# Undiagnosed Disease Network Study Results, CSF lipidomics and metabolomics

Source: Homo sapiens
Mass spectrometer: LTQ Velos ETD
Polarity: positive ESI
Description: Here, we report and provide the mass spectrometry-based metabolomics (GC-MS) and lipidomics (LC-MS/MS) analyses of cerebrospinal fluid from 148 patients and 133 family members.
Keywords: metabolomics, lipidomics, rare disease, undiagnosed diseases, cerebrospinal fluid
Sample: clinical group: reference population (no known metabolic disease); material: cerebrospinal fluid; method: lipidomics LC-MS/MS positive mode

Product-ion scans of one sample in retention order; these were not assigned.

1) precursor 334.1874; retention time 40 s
[(99.1039 15) / (100.9984 51) / (109.0669 25) / (111.1476 15) / (113.0404 33) / (115.1145 25) / (123.1141 12) / (131.1481 18) / (149.0645 31) / (167.1433 29) / (169.1608 25) / (171.0793 45) / (257.0965 17) / (267.2883 14) / (271.0329 14) / (299.2206 23) / (316.1820 42) / (317.1533 100)]

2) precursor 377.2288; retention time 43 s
[(157.0013 6) / (158.0307 5) / (191.2138 5) / (205.0970 7) / (215.1470 6) / (263.2535 5) / (289.2733 20) / (295.0570 6) / (305.1850 5) / (315.2267 6) / (317.1090 28) / (319.2316 19) / (331.0782 9) / (333.2084 13) / (335.0342 5) / (342.2615 19) / (359.2550 100) / (360.1990 23)]

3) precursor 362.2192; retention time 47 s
[(97.1184 9) / (101.1280 7) / (111.1298 5) / (113.0965 10) / (115.0477 6) / (141.0160 5) / (157.1606 12) / (267.1148 5) / (285.1742 5) / (295.1089 5) / (302.2025 6) / (302.9794 6) / (317.0756 5) / (319.1660 7) / (320.1599 5) / (327.0862 14) / (344.3641 23) / (345.1519 100)]

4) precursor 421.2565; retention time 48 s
[(205.2261 7) / (276.9951 12) / (289.2922 6) / (307.1806 12) / (333.2237 14) / (337.0974 6) / (339.0910 7) / (347.2479 12) / (359.3400 13) / (361.0499 39) / (363.0880 15) / (375.2470 9) / (377.1887 12) / (385.2749 12) / (386.2244 8) / (393.2759 7) / (403.2036 100) / (404.2812 26)]

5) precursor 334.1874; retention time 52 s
[(97.0644 42) / (101.0624 32) / (111.1239 12) / (113.0615 27) / (115.1011 24) / (123.1617 15) / (141.0838 14) / (149.0674 13) / (155.1974 12) / (157.0827 20) / (167.0993 17) / (169.1665 30) / (171.1487 37) / (204.2007 9) / (257.1851 15) / (299.1968 20) / (316.2252 31) / (317.1863 100)]

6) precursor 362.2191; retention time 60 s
[(101.1191 6) / (111.1233 5) / (113.1023 9) / (123.1228 8) / (169.1761 4) / (177.1340 4) / (232.2333 6) / (275.2193 5) / (277.2130 6) / (285.1067 8) / (299.1288 7) / (302.2593 9) / (303.2407 5) / (305.1264 5) / (309.1603 5) / (327.2505 14) / (344.3270 22) / (345.1964 100)]

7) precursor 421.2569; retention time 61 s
[(123.1234 7) / (179.0835 7) / (193.1737 8) / (261.1494 7) / (321.2410 9) / (323.2300 8) / (333.2900 19) / (335.9526 9) / (359.3851 8) / (361.1700 38) / (363.2444 29) / (375.3197 9) / (377.0740 8) / (379.1477 9) / (385.1939 16) / (386.2778 10) / (403.2010 100) / (404.1414 26)]

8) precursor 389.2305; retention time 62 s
[(123.1315 8) / (165.0072 8) / (195.2360 7) / (197.1324 8) / (215.1521 10) / (255.1452 10) / (301.1370 9) / (329.1203 38) / (331.0173 29) / (332.1995 8) / (333.1147 11) / (343.2870 7) / (344.1372 9) / (345.0902 27) / (353.1487 18) / (354.1514 12) / (371.2646 100) / (372.2169 73)]

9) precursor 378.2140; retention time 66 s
[(97.0648 100) / (99.0442 100) / (101.0597 36) / (113.0598 45) / (141.0912 67) / (142.1061 31) / (143.0418 31) / (210.9821 32) / (227.1822 31) / (236.2416 34) / (277.1082 34) / (283.8816 35) / (297.9754 29) / (351.9096 32) / (354.9265 40) / (360.1123 43)]

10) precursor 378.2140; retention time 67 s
[(95.0620 10) / (97.0347 33) / (99.1272 31) / (101.1389 17) / (113.0787 18) / (115.0990 15) / (141.1774 12) / (157.0754 19) / (159.2068 11) / (171.1665 10) / (231.1015 10) / (248.1252 22) / (297.0862 10) / (315.0087 19) / (318.1946 15) / (342.9816 41) / (360.2159 100) / (361.2415 91)]

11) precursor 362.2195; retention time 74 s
[(97.1189 15) / (98.9882 14) / (111.1185 7) / (113.1012 9) / (115.1100 4) / (141.1156 4) / (157.0945 5) / (181.2014 6) / (214.9829 4) / (232.1373 6) / (281.1190 3) / (285.2484 8) / (299.1514 6) / (302.1259 6) / (316.1719 4) / (327.2036 19) / (344.2583 18) / (345.1769 100)]

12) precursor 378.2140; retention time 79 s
[(97.0649 100) / (99.0447 99) / (99.8570 33) / (101.0604 56) / (113.0602 48) / (115.0759 67) / (123.0806 50) / (134.9308 32) / (137.9230 35) / (140.8495 37) / (164.9300 29) / (215.9674 33) / (237.0802 34) / (274.9199 31) / (291.9196 38)]

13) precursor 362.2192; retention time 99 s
[(97.1105 13) / (111.1439 5) / (113.0573 14) / (115.0198 4) / (123.1300 6) / (141.1476 6) / (157.1036 8) / (277.2308 5) / (280.9691 4) / (302.2110 12) / (303.1340 9) / (317.1775 4) / (326.6612 4) / (327.3446 15) / (344.3202 32) / (345.1685 100) / (347.2226 5) / (362.2164 27)]

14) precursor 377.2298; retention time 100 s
[(123.1310 5) / (179.0986 6) / (191.0485 8) / (193.2125 8) / (207.2504 6) / (229.1925 6) / (289.2036 16) / (303.1004 5) / (305.1848 6) / (317.2235 36) / (319.1288 18) / (331.0947 19) / (333.1189 10) / (335.2689 12) / (337.1346 7) / (342.3474 10) / (359.2119 100) / (360.2641 30)]

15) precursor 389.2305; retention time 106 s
[(169.1304 8) / (227.1696 13) / (255.1902 7) / (257.1220 7) / (268.9255 11) / (277.0345 8) / (287.3098 8) / (301.3004 12) / (315.2333 10) / (329.1218 20) / (330.8994 27) / (333.1793 7) / (343.1383 11) / (345.1616 26) / (354.2949 15) / (355.3309 10) / (371.2939 100) / (372.2093 85)]

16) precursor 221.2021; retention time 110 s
[(113.1255 6) / (125.1092 6) / (133.1359 3) / (137.1488 4) / (147.1731 11) / (149.1824 5) / (161.1778 17) / (163.2008 20) / (164.1568 4) / (165.2048 6) / (175.2127 33) / (179.1551 11) / (203.1629 100)]

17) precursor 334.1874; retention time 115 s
[(97.1032 36) / (98.9896 19) / (101.0986 40) / (109.1116 22) / (113.0498 26) / (115.1467 31) / (131.1480 15) / (141.1533 17) / (149.0024 27) / (155.1643 13) / (157.1087 21) / (167.1356 24) / (169.1786 32) / (171.1216 43) / (257.2409 17) / (298.9599 23) / (316.2311 28) / (317.1426 100)]

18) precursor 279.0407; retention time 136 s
[(183.0616 44) / (195.1968 4) / (197.0853 47) / (201.0717 60) / (205.0484 6) / (215.0803 77) / (228.9749 15) / (236.1733 10) / (243.0421 21) / (247.0081 55) / (261.0534 100)]

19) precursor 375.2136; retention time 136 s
[(109.1015 3) / (114.0666 100) / (115.0696 65) / (123.0809 4) / (170.0938 4) / (194.0830 7) / (195.0426 3) / (200.9905 3) / (218.0459 5) / (243.0877 4) / (270.2440 5) / (276.8758 5) / (315.1384 5) / (319.1097 6) / (347.1611 7)]

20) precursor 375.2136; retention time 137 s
[(114.0125 100) / (115.0454 83) / (243.1394 7) / (255.2898 5) / (277.1521 8) / (315.2203 33) / (317.2223 6) / (329.2707 11) / (331.1320 6) / (332.2137 14) / (333.2846 6) / (339.1030 11) / (340.2203 8) / (343.1815 14) / (347.2458 10) / (357.2251 90) / (358.2113 41) / (366.7187 6)]

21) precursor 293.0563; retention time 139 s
[(197.0613 36) / (215.0816 96) / (243.0059 14) / (261.0412 100) / (275.0441 65)]

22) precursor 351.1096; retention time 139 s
[(163.1798 18) / (164.1430 13) / (171.1143 11) / (192.0568 8) / (210.0885 100) / (211.1269 56) / (212.1822 7) / (218.2253 14) / (291.1583 13) / (293.2531 15) / (305.2887 14) / (308.1896 16) / (309.2136 8) / (315.2301 8) / (319.0146 8) / (331.3619 29) / (332.4086 88) / (333.3148 52)]

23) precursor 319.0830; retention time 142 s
[(133.1167 16) / (199.1277 12) / (199.9873 13) / (231.1271 12) / (243.1644 17) / (259.0298 34) / (272.2499 27) / (273.1296 23) / (274.9383 12) / (276.1992 18) / (277.1284 11) / (283.1886 42) / (287.1487 17) / (291.2677 9) / (299.1407 21) / (300.2722 26) / (301.2764 100) / (302.0675 48)]

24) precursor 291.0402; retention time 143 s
[(165.0236 5) / (213.0445 78) / (259.0066 100) / (273.1060 5)]

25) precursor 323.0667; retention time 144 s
[(197.0688 25) / (227.0728 31) / (239.1478 4) / (245.0697 100) / (273.0125 18) / (280.2280 8) / (291.0775 81) / (305.0881 43)]

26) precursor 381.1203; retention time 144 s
[(123.1307 6) / (137.0605 7) / (172.0763 37) / (185.9833 6) / (201.1668 6) / (268.0795 5) / (317.2814 5) / (321.1030 30) / (323.1060 100) / (335.3492 7) / (338.2392 20) / (345.1872 15) / (348.4001 6) / (349.2213 13) / (353.1790 7) / (362.3067 6) / (363.2069 91) / (364.1441 15)]

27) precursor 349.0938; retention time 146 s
[(162.1143 10) / (191.1839 9) / (192.1573 10) / (208.1352 7) / (209.0972 84) / (210.0755 81) / (236.0109 5) / (289.2074 22) / (291.1150 13) / (302.3279 23) / (303.2573 32) / (313.2077 11) / (316.1597 6) / (317.2472 20) / (329.3138 8) / (330.3285 42) / (331.3033 100) / (332.2116 7)]

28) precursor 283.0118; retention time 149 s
[(89.1077 58) / (133.0679 95) / (140.1141 18) / (166.1273 40) / (177.0886 100) / (195.1558 24) / (221.2281 12) / (223.1142 32) / (239.1382 17) / (265.2369 20) / (266.1281 10)]

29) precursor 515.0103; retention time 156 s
[(104.9927 33) / (186.9963 100) / (268.9999 50)]

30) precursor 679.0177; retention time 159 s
[(104.9926 11) / (186.9964 48) / (268.9999 100)]

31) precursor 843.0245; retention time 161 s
[(515.0731 16) / (597.0020 5) / (678.4320 11) / (679.1001 100) / (760.4141 5) / (761.1139 38)]

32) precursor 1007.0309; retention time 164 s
[(679.0663 5) / (761.0385 4) / (842.1396 11) / (843.0621 100) / (925.0028 24)]

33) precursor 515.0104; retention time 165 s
[(104.9926 32) / (186.9962 100) / (268.9998 48)]

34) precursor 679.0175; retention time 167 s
[(104.9925 11) / (186.9962 48) / (268.9996 100)]

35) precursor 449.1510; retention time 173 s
[(260.9937 8) / (337.0256 54) / (393.0886 100) / (449.1489 14)]

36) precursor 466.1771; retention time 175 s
[(128.9541 55) / (160.9931 5) / (181.0591 12) / (187.9916 5) / (206.1528 6) / (275.9607 5) / (281.0769 10) / (302.7112 5) / (337.0263 21) / (340.8852 19) / (363.1541 20) / (377.1895 6) / (380.8770 9) / (393.0886 100) / (405.2061 5) / (406.2310 6) / (449.1539 6) / (457.0566 6)]

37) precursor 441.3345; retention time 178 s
[(102.1048 43) / (123.0899 3) / (140.1088 23) / (184.1501 64) / (258.2339 18) / (301.2261 11) / (302.2226 18) / (311.2365 4) / (341.2346 100) / (367.1628 3) / (380.2992 8) / (381.2514 5) / (383.1775 4) / (423.2159 9)]

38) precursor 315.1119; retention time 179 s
[(133.0699 9) / (165.0961 11) / (183.1411 11) / (187.1469 22) / (209.2374 14) / (217.0906 17) / (227.2732 8) / (255.1273 51) / (256.0656 8) / (269.2563 21) / (271.1954 10) / (273.2406 18) / (279.2041 14) / (283.2181 46) / (287.2477 10) / (296.2041 10) / (297.2227 100) / (298.2537 26)]

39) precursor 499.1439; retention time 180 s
[(189.0321 8) / (198.1500 4) / (198.9931 8) / (213.0089 31) / (245.0950 10) / (331.0873 9) / (387.0177 26) / (387.1511 4) / (443.0808 100) / (499.1433 14)]

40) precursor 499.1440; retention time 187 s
[(189.0322 7) / (198.1502 3) / (198.9932 8) / (213.0091 31) / (245.0952 10) / (331.0878 9) / (387.0180 27) / (387.1515 4) / (443.0811 100) / (499.1436 14)]

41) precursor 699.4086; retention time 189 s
[(166.1617 3) / (202.0952 18) / (216.0903 40) / (284.1715 75) / (298.2076 62) / (402.2241 23) / (416.2434 15) / (485.2861 57) / (499.3217 82) / (525.3332 3) / (567.3871 25) / (569.4260 3) / (581.3953 33) / (597.3055 3) / (599.4179 78) / (639.2887 5) / (681.4425 9) / (699.4179 100)]

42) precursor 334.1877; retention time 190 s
[(97.0438 32) / (99.0770 20) / (101.0724 34) / (109.0936 22) / (115.1436 27) / (123.0605 13) / (149.0801 19) / (157.1991 14) / (167.1153 26) / (169.0971 24) / (171.1651 48) / (257.2179 15) / (274.0949 13) / (299.2117 22) / (302.2392 20) / (315.3537 14) / (316.2265 100) / (317.2271 98)]

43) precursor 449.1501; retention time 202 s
[(389.3085 3) / (393.1057 100) / (431.1894 9)]

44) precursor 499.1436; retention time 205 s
[(189.0321 24) / (198.9932 19) / (245.0951 34) / (361.2366 5) / (387.0179 31) / (443.0810 100) / (499.1435 9)]

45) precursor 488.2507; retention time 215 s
[(123.0948 7) / (159.0607 4) / (216.1183 89) / (274.1316 100) / (298.1636 9) / (356.1515 6) / (440.1979 5) / (471.3482 65) / (482.2238 22)]

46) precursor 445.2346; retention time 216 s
[(271.2907 7) / (385.1672 5) / (387.2129 3) / (399.4430 3) / (409.3189 3) / (427.4128 37) / (428.3849 100) / (429.1552 8)]

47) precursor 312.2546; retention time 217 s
[(115.1340 6) / (121.0653 34) / (165.0922 21) / (183.1024 100) / (184.9197 7) / (238.9547 9) / (239.0930 43) / (253.1911 11) / (253.8917 15) / (260.1219 9)]

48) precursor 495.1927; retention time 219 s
[(127.0161 9) / (179.0477 10) / (181.0269 27) / (195.0428 12) / (209.0584 7) / (227.0480 5) / (283.1107 17) / (313.1215 48) / (369.1845 85) / (383.0673 6) / (439.1302 100) / (495.1919 76)]

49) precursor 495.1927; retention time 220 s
[(369.2162 15) / (439.1541 100)]

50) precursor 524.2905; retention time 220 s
[(97.0667 26) / (129.8806 24) / (133.0862 37) / (154.0941 22) / (158.8200 26) / (218.2007 23) / (371.6538 25) / (506.9618 100)]

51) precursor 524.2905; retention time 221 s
[(444.3551 100) / (464.3434 3) / (466.3885 3) / (506.3831 5) / (507.0420 28) / (515.9576 26)]

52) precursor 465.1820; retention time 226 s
[(331.1487 3) / (387.2450 65) / (407.1610 4) / (408.2006 15) / (409.1715 67) / (433.1916 100) / (433.7951 3) / (447.1691 4)]

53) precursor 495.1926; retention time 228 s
[(127.0161 9) / (179.0478 10) / (181.0270 27) / (195.0428 14) / (209.0585 7) / (227.0484 5) / (257.0589 3) / (283.1108 16) / (313.1217 49) / (369.1847 87) / (383.0673 6) / (439.1305 100) / (495.1927 78)]

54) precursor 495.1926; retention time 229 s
[(369.2287 14) / (439.1600 100)]

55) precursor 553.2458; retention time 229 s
[(190.9702 6) / (248.9805 4) / (259.2510 5) / (313.1186 8) / (369.1834 25) / (419.1484 9) / (439.1290 31) / (453.1263 7) / (475.7671 5) / (495.1913 100)]

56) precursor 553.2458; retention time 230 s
[(493.3677 5) / (495.2097 100) / (535.3444 10)]

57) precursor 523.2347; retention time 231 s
[(307.2054 2) / (349.2355 2) / (393.1351 3) / (403.1860 2) / (421.2008 3) / (425.2156 2) / (435.2244 5) / (449.2080 2) / (459.2828 2) / (463.1938 17) / (464.2373 2) / (465.1871 36) / (479.0739 4) / (487.1858 2) / (505.1184 18) / (506.2657 12) / (514.7775 3) / (523.2303 100)]

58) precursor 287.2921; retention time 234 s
[(104.1242 2) / (128.0974 2) / (147.0792 19) / (269.2122 2) / (287.2937 100)]

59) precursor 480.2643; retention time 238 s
[(117.0427 4) / (133.0870 7) / (179.0479 6) / (195.0422 6) / (195.9769 4) / (196.1261 4) / (219.9892 4) / (238.2398 4) / (252.0932 4) / (269.0015 4) / (271.2126 4) / (347.0470 4) / (351.0386 13) / (369.1847 18) / (401.2239 5) / (407.1041 100) / (424.1309 20) / (463.1664 71)]

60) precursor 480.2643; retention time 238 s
[(400.3620 14) / (424.1602 4) / (463.1397 100) / (471.7474 6)]

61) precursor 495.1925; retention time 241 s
[(369.1902 15) / (439.1323 100)]

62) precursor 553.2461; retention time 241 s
[(104.8645 5) / (121.0984 5) / (121.8694 5) / (123.0428 6) / (128.9218 5) / (130.1164 6) / (148.0825 5) / (152.8358 6) / (246.9962 6) / (248.9854 7) / (300.0620 6) / (331.1665 7) / (359.7034 6) / (369.1827 21) / (439.1295 36) / (462.0580 6) / (495.1927 100) / (544.7352 6)]

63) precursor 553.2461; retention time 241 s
[(493.0379 4) / (495.2016 100) / (495.8705 4) / (535.3077 5)]

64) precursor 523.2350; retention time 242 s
[(293.2637 3) / (351.3144 3) / (365.0778 3) / (393.4049 6) / (409.2957 4) / (435.3035 5) / (445.1827 5) / (449.4063 4) / (463.2219 50) / (464.2313 3) / (465.3188 100) / (477.5297 6) / (479.2465 4) / (487.3406 10) / (493.3698 4) / (505.2820 35) / (506.2690 57)]

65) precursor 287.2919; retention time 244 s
[(104.0657 10) / (128.0760 12) / (147.1021 100)]

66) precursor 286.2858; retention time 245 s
[(104.0830 11) / (128.0955 13) / (146.1347 9) / (147.0904 100) / (201.1408 4)]

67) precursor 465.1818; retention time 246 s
[(331.1143 4) / (387.1712 64) / (407.1097 4) / (408.1790 20) / (409.1238 66) / (433.1149 100)]

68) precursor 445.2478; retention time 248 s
[(167.0833 4) / (197.1237 6) / (253.2030 4) / (255.1967 5) / (301.1915 4) / (313.1727 11) / (315.2686 5) / (357.4211 4) / (383.2522 4) / (385.3621 13) / (399.3748 7) / (403.2398 6) / (409.0667 8) / (413.2870 5) / (426.3454 7) / (427.3194 86) / (428.3247 100) / (429.2225 37)]

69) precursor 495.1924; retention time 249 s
[(369.1980 15) / (439.1395 100)]

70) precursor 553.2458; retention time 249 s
[(109.8817 6) / (117.0619 4) / (119.8958 5) / (120.8531 4) / (133.1539 5) / (209.1869 5) / (228.2844 4) / (290.8859 4) / (350.1540 5) / (369.1836 24) / (439.1295 34) / (495.1927 100)]

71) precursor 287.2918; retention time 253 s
[(104.0805 11) / (128.0614 13) / (137.1792 4) / (147.0921 100) / (177.1567 5) / (201.1761 7) / (227.1261 12) / (229.2808 5) / (231.1536 4) / (241.2961 5) / (245.2965 7) / (259.3085 9) / (269.2001 44) / (269.9897 6)]

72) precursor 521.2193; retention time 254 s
[(371.3067 2) / (407.2816 2) / (421.1548 4) / (433.1589 3) / (443.2884 2) / (444.2749 12) / (447.2812 2) / (461.3405 9) / (463.2400 6) / (476.9497 4) / (485.3219 4) / (488.2901 2) / (489.1966 3) / (503.1407 26) / (504.3310 12) / (514.7081 3) / (515.8000 4) / (521.2241 100)]

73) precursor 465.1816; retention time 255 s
[(331.1773 4) / (387.2245 64) / (408.2511 15) / (409.1814 92) / (433.1876 100)]

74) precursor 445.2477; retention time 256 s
[(252.9817 7) / (271.2894 7) / (313.2015 8) / (319.1503 8) / (329.2263 6) / (341.1302 8) / (347.2526 7) / (357.2632 7) / (369.1743 6) / (385.2035 15) / (387.2692 7) / (401.2176 13) / (409.3237 12) / (427.3694 45) / (428.3340 29) / (429.0996 32) / (437.2837 7) / (445.2479 100)]
